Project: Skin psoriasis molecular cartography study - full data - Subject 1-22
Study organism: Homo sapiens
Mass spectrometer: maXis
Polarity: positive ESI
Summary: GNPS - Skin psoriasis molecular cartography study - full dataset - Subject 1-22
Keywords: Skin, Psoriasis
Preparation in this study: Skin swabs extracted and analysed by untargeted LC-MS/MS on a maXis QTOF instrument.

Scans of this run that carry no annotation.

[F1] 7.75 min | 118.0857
- small [0-25%]: 99.5345, 99.9435, 107.5148, 107.6055
- large [25-100%]: 118.0853

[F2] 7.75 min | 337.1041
- small [0-25%]: 226.9367, 267.1068, 288.9033, 320.2928
- large [25-100%]: 140.0672, 149.1311, 151.1505, 224.8601, 239.0187, 278.1484, 305.9134, 335.2148, 335.2211, 337.1050

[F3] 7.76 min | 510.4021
- small [0-25%]: 355.3252, 445.3314, 462.5398, 483.3730, 493.4207
- large [25-100%]: 145.0445, 177.1085, 239.1478, 249.1308, 328.2076, 332.9317, 423.8487, 446.9522, 465.3652, 465.8507, 469.3951, 487.2533, 510.4019

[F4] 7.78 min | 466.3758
- small [0-25%]: 239.1479, 441.7561
- large [25-100%]: 89.0598, 98.9919, 133.0825, 149.1870, 177.1324, 183.2137, 219.0464, 310.8604, 315.2960, 368.8983, 377.3387, 401.2231, 422.3899, 423.3538, 426.8748, 466.3778

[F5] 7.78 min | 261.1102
- small [0-25%]: 108.9025
- large [25-100%]: 135.0775, 220.0243, 261.1068

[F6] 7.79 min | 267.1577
- large [25-100%]: 87.0433, 116.0041, 137.0230, 141.1611, 167.9440, 169.0175, 195.1422, 195.1644, 203.1400, 207.1148, 249.2596, 251.1243

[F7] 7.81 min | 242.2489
- small [0-25%]: 131.0803, 133.0198, 139.1137, 200.9670, 210.2221
- large [25-100%]: 158.9327, 160.9516, 225.2390, 242.2496

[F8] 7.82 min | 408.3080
- large [25-100%]: 81.0158, 83.0196, 94.0264, 149.1336, 151.0968, 156.9488, 192.0414, 195.1255, 220.1695, 221.1713, 236.1669, 237.1660, 250.1775, 266.1715, 353.0506, 355.6552, 386.2103, 406.2986

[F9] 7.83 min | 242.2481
- small [0-25%]: 151.1090, 154.1545, 202.9785
- large [25-100%]: 95.0870, 109.0664, 131.0848, 139.1464, 207.1405, 242.2462

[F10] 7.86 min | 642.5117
- small [0-25%]: 406.9053, 564.2276
- large [25-100%]: 98.1017, 133.0899, 134.0903, 136.0797, 171.0159, 179.0371, 279.1938, 283.2711, 301.2683, 322.1776, 337.0907, 449.1319, 476.8130, 484.6588, 507.0797, 642.5132

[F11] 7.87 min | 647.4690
- small [0-25%]: 98.9879, 133.0886, 140.0649, 194.0856, 229.0441, 230.1707, 301.1340, 361.2339, 362.9356, 391.3022, 395.3581, 445.3737, 483.3560, 504.6880, 634.2866, 637.5352, 643.6031
- large [25-100%]: 647.4704

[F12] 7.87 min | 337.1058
- large [25-100%]: 80.9478, 97.0982, 124.1149, 153.1344, 191.0379, 220.8804, 266.1461, 280.1382, 292.8842, 331.2184, 333.3529, 335.2212, 337.1082

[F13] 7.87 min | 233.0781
- small [0-25%]: 101.0577, 172.1071, 222.1201
- large [25-100%]: 155.8972, 177.1140, 191.0702, 210.9548, 233.0780

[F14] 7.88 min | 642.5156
- large [25-100%]: 89.0636, 96.9220, 133.0863, 177.1113, 184.0758, 209.2259, 216.9331, 277.8205, 301.2168, 301.2720, 312.8018, 317.1733, 396.3798, 431.8552, 601.5259, 614.0825, 625.4727, 642.5208

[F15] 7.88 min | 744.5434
- large [25-100%]: 99.0789, 117.0901, 133.0817, 136.0845, 209.1195, 217.2085, 331.1606, 381.2104, 425.2991, 433.1741, 445.2562, 458.2447, 461.2883, 468.2269, 484.2437, 647.4874, 742.9464, 744.5433

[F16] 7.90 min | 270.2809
- small [0-25%]: 95.0852, 113.1273, 253.2301, 254.2847
- large [25-100%]: 270.2785

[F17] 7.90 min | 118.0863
- small [0-25%]: 113.9641
- large [25-100%]: 118.0876

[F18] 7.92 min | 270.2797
- small [0-25%]: 127.9828, 211.1165, 213.7504, 229.2126
- large [25-100%]: 270.2787

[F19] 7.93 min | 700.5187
- large [25-100%]: 126.1363, 128.9562, 229.1795, 297.1215, 338.1283, 372.7380, 389.1540, 408.9333, 424.7744, 457.2834, 500.9834, 521.3024, 545.0146, 553.7139, 572.2986, 642.8719, 679.0181, 700.5192

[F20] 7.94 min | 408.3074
- large [25-100%]: 121.1077, 164.1015, 166.1246, 179.1279, 206.1514, 221.1742, 222.1701, 223.0748, 229.0497, 234.1170, 236.1667, 239.1310, 248.1587, 250.1794, 254.9789, 266.1748, 391.2975, 406.3757

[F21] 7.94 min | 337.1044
- small [0-25%]: 80.9441, 212.0791, 253.2675, 280.1044, 287.7890, 335.1186, 335.2169
- large [25-100%]: 286.8657, 337.1042

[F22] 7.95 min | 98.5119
- large [25-100%]: 98.5097

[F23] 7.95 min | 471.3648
- small [0-25%]: 198.1163, 202.8593, 219.9827, 338.1095, 369.3981, 425.0155, 453.2571, 457.0616, 457.7758, 463.8057, 469.3538, 469.7889
- large [25-100%]: 471.3636

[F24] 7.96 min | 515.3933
- small [0-25%]: 81.0676, 234.1474, 259.0039, 267.1422, 316.9815, 357.7610, 371.7363, 387.1010, 387.2653, 418.2474, 435.2486, 448.2850, 451.9121, 457.3293, 496.2105, 496.4142, 505.5627
- large [25-100%]: 515.3900

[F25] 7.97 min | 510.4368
- large [25-100%]: 90.0624, 133.0860, 164.9302, 204.9856, 216.9239, 261.1038, 283.1752, 304.9020, 321.8527, 337.1305, 354.7892, 365.1462, 392.2379, 434.3408, 443.5329, 465.3740, 494.4061, 508.5755

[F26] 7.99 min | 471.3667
- small [0-25%]: 102.9771, 107.0700, 221.2289, 261.9817, 275.1954, 280.1445, 286.8423, 306.2784, 337.0869, 421.8822, 430.9958, 439.3855, 469.3584, 469.3942, 469.8538
- large [25-100%]: 471.3629

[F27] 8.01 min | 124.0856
- small [0-25%]: 82.0281
- large [25-100%]: 124.0867

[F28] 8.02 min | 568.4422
- small [0-25%]: 111.1189, 133.0884, 152.0070, 188.9516, 191.1276, 327.2033, 337.1197, 437.7409
- large [25-100%]: 117.0555, 283.0133, 289.1363, 307.1313, 324.8700, 325.1998, 332.9786, 427.3344, 565.3234, 568.4446

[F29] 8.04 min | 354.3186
- large [25-100%]: 79.0222, 90.9761, 103.0559, 131.0870, 143.1092, 163.0769, 211.8854, 213.1373, 272.8721, 284.8928, 311.2073, 329.0616, 331.3034, 332.3040, 349.3215, 350.3214, 352.2216, 354.3178

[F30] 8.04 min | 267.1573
- large [25-100%]: 140.9036, 194.9366, 207.1060, 235.1617

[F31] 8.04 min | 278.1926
- small [0-25%]: 184.0352
- large [25-100%]: 132.0013, 178.0755, 179.9427, 184.9155, 191.0920, 205.1082, 211.9461, 233.1346, 256.8873

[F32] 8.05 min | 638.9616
- large [25-100%]: 205.1936, 215.1417, 233.1691, 255.1537, 266.2496, 331.2109, 341.1727, 379.2601, 395.0071, 448.2939, 449.3046, 469.3886, 502.8313, 627.9233, 627.9583, 630.4466, 632.4648, 638.9561

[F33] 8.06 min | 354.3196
- large [25-100%]: 75.0237, 77.0083, 83.0831, 93.0356, 117.0752, 121.0664, 123.1225, 148.0843, 149.1021, 238.0793, 253.3091, 261.2199, 314.2943, 324.6770, 331.3029, 332.2983, 338.3367, 349.3159

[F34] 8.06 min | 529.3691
- small [0-25%]: 82.9436, 175.0405, 201.0910, 271.0102, 317.2158, 325.7849, 385.2110, 449.9162, 474.5155, 527.3384
- large [25-100%]: 123.0431, 132.9900, 140.0696, 200.8627, 309.8868, 337.9346, 527.4526, 529.3707

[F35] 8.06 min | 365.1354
- small [0-25%]: 220.9779, 281.8544, 298.8683
- large [25-100%]: 158.9652, 217.9914, 226.9518, 242.8421, 260.8538, 278.9980, 296.8577, 307.1492, 316.6849, 317.2760, 340.8352, 348.2634, 365.1302

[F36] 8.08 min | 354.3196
- large [25-100%]: 77.0257, 95.0870, 99.0630, 103.1084, 120.0491, 131.0870, 135.0833, 139.0901, 147.1084, 158.9576, 165.0912, 216.9258, 230.0167, 284.8358, 315.2873, 331.3014, 332.3103, 335.2755

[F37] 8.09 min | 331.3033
- small [0-25%]: 266.1296
- large [25-100%]: 77.0047, 97.0315, 127.0959, 149.0656, 209.1222, 257.0626, 272.1337, 308.9005, 311.2880, 311.8915, 313.2981, 314.1954, 328.9463, 331.2996

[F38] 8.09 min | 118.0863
- small [0-25%]: 107.2429
- large [25-100%]: 118.0874

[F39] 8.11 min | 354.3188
- small [0-25%]: 145.1065, 177.0157, 349.3803
- large [25-100%]: 131.0937, 147.0986, 150.9329, 216.9473, 226.9484, 286.0580, 291.8943, 295.2819, 296.2888, 319.3041, 321.8134, 331.3049, 332.3049, 333.1199, 349.3134

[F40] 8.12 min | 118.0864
- small [0-25%]: 108.0389
- large [25-100%]: 118.0867

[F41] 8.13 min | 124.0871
- small [0-25%]: 105.9537
- large [25-100%]: 124.0883

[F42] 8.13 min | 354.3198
- large [25-100%]: 95.0151, 100.0606, 101.0394, 107.0534, 117.0769, 147.0822, 151.0427, 265.2187, 295.2869, 308.8441, 310.3482, 311.3576, 313.2910, 330.4040, 331.3014, 332.8296, 346.7394, 352.2137

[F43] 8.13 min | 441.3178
- small [0-25%]: 89.0634, 203.1764, 215.0568, 226.9483, 237.9561, 242.0738, 252.1202, 265.0504, 281.7803, 290.2526, 309.2285, 317.8669, 338.0983, 344.2193, 410.8441, 412.9866, 425.3842
- large [25-100%]: 441.3199

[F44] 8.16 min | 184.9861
- large [25-100%]: 98.9600, 114.9549, 117.9778, 125.1111, 133.9751, 143.9689, 150.9548, 153.0603, 161.9691, 179.9806, 183.1003

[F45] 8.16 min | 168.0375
- large [25-100%]: 82.0280, 83.0231, 90.9021, 151.0163, 168.0365

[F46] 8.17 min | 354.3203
- small [0-25%]: 95.0405, 145.1091, 196.0735, 213.1374, 216.9317, 243.0867, 284.9768, 289.2650, 310.7586, 313.2918, 314.2933, 330.8781, 331.7502, 332.3020, 337.2039
- large [25-100%]: 218.9227, 331.3036, 349.3062

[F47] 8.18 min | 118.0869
- small [0-25%]: 82.7662, 95.5081, 100.2757
- large [25-100%]: 118.0848

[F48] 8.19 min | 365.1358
- small [0-25%]: 309.8481, 310.0406, 337.8979, 363.3293
- large [25-100%]: 185.8900, 216.9008, 250.9415, 255.9005, 307.0201, 332.8555, 355.1004, 363.1853, 365.1397

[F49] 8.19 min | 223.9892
- large [25-100%]: 115.9655, 125.9644, 138.9401, 138.9659, 155.9737, 156.9836, 159.9466, 159.9693, 161.9682, 178.9574, 179.9801, 199.9367, 200.9736, 202.9954, 205.0171

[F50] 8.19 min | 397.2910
- small [0-25%]: 107.9565, 118.0903, 170.0373, 211.0731, 214.9495, 261.1125, 270.1371, 327.3080, 349.1765, 367.2011, 368.1922, 374.2018, 395.2129, 395.3586, 395.3836
- large [25-100%]: 275.8953, 377.2769, 397.2911

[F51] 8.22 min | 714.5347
- small [0-25%]: 189.1320, 395.8607, 639.1967
- large [25-100%]: 133.0907, 138.1117, 151.0306, 233.0749, 283.0601, 301.0611, 321.8599, 338.1022, 353.2668, 356.1873, 576.8820, 677.5312, 677.6088, 712.5281, 714.5301

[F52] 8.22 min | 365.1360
- small [0-25%]: 253.9261, 256.2025
- large [25-100%]: 99.1223, 138.0509, 149.0218, 184.8883, 226.9515, 252.8691, 253.2233, 256.0721, 256.2248, 263.2735, 271.9925, 303.9101, 305.1451, 314.7628, 320.8015, 347.2618

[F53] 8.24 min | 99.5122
- large [25-100%]: 87.0042, 90.5253, 97.0060

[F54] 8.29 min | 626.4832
- small [0-25%]: 89.0609, 115.0767, 145.1236, 177.1219, 226.8740, 233.0753, 263.1255, 315.1549, 364.9646, 367.2583, 444.6859, 451.2582, 473.0788, 574.7553, 581.4567
- large [25-100%]: 173.0133, 344.3936, 626.4828

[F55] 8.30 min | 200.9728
- small [0-25%]: 142.9667
- large [25-100%]: 153.9596, 155.9791, 156.9713, 157.9717, 161.9670, 200.9754

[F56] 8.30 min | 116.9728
- large [25-100%]: 100.0768

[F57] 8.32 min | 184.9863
- large [25-100%]: 114.9529, 115.9654, 116.9695, 117.9800, 118.9646, 125.0312, 126.1071, 143.9613, 144.9630, 159.9692, 161.9696, 163.1149, 163.9615, 167.1101, 179.9814, 180.0200, 181.1340

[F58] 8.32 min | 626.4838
- large [25-100%]: 98.1056, 117.0878, 205.1053, 220.0506, 222.0161, 295.1916, 317.2189, 353.3006, 389.7891, 401.1948, 422.7605, 454.1381, 460.8608, 468.0843, 491.1973, 568.4142, 622.4752, 623.7902

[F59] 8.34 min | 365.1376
- small [0-25%]: 149.0678
- large [25-100%]: 168.0441, 184.8855, 186.8885, 227.8687, 228.9894, 232.9109, 248.7916, 278.8248, 284.8756, 322.3557, 349.3096, 363.2984, 365.1377

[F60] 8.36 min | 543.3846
- small [0-25%]: 133.0975, 186.8831, 270.8789, 271.1538, 296.2786, 299.1428, 308.9001, 336.7729, 342.8636, 362.8705, 385.0425, 467.4091, 479.7603, 492.9831, 496.3877, 498.4850, 499.3564
- large [25-100%]: 543.3894

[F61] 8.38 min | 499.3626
- small [0-25%]: 104.0127, 107.9667, 133.0839, 136.0728, 158.9701, 190.8997, 227.0475, 235.9581, 241.1318, 261.1073, 288.8729, 303.0792, 307.2187, 363.2346, 417.1833, 445.7006, 464.2302
- large [25-100%]: 499.3609

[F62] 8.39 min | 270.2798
- small [0-25%]: 193.8860, 235.9887
- large [25-100%]: 249.9158, 270.2758

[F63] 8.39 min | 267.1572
- small [0-25%]: 115.0787, 196.9932, 251.2596
- large [25-100%]: 205.9205, 226.8738, 265.1385, 267.1540

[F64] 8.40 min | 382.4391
- small [0-25%]: 322.8203
- large [25-100%]: 184.8911, 186.2262, 223.0898, 234.2359, 318.2929, 337.1966, 344.2679, 378.8189, 382.4425

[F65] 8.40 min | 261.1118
- small [0-25%]: 135.0036, 184.8887, 209.1570, 213.8987, 224.1276
- large [25-100%]: 109.0645, 193.9887, 218.0561, 254.9064, 257.8987, 261.1104

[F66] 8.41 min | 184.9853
- small [0-25%]: 85.8898, 116.0662, 184.9860
- large [25-100%]: 74.9394, 114.9584, 116.9546, 117.9781, 132.9648, 135.9918, 142.0507, 143.9594, 145.9547, 161.9873, 179.9839

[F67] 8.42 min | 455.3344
- small [0-25%]: 143.1261, 172.1228, 198.9262, 201.9942, 259.0173, 292.0343, 306.9020, 381.3375, 389.2719, 407.0703, 415.3586, 430.7654, 433.8655, 439.8406, 453.4021, 453.5162
- large [25-100%]: 455.3376

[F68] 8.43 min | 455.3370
- small [0-25%]: 79.0311, 235.7536, 243.9398, 259.0426, 272.9706, 290.0262, 320.8516, 355.7975, 383.3323, 391.9864, 395.7701, 415.0138, 415.8080, 433.7532, 438.6942, 439.8650, 453.5158
- large [25-100%]: 455.3354

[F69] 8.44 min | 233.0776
- small [0-25%]: 98.3480
- large [25-100%]: 217.1380, 233.0790

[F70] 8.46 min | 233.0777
- small [0-25%]: 212.1457
- large [25-100%]: 105.9865, 123.0892, 133.0998, 227.9168, 233.0769

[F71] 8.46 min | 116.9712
- large [25-100%]: 116.9759

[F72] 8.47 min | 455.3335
- large [25-100%]: 130.8298, 140.0647, 188.8805, 191.0726, 201.1329, 221.1460, 226.9425, 266.1359, 288.8084, 288.9199, 324.7768, 370.7787, 407.3341, 407.3662, 431.1276, 440.3233, 453.3291, 455.3338

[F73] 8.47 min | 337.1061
- small [0-25%]: 238.8036, 295.0004
- large [25-100%]: 133.0357, 158.9701, 169.0484, 198.8671, 278.8484, 302.2145, 306.9120, 320.1860, 320.9905, 335.1917

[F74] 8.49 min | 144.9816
- small [0-25%]: 103.9529, 104.8945, 131.9609
- large [25-100%]: 104.0451, 121.9659, 121.9977, 144.9788
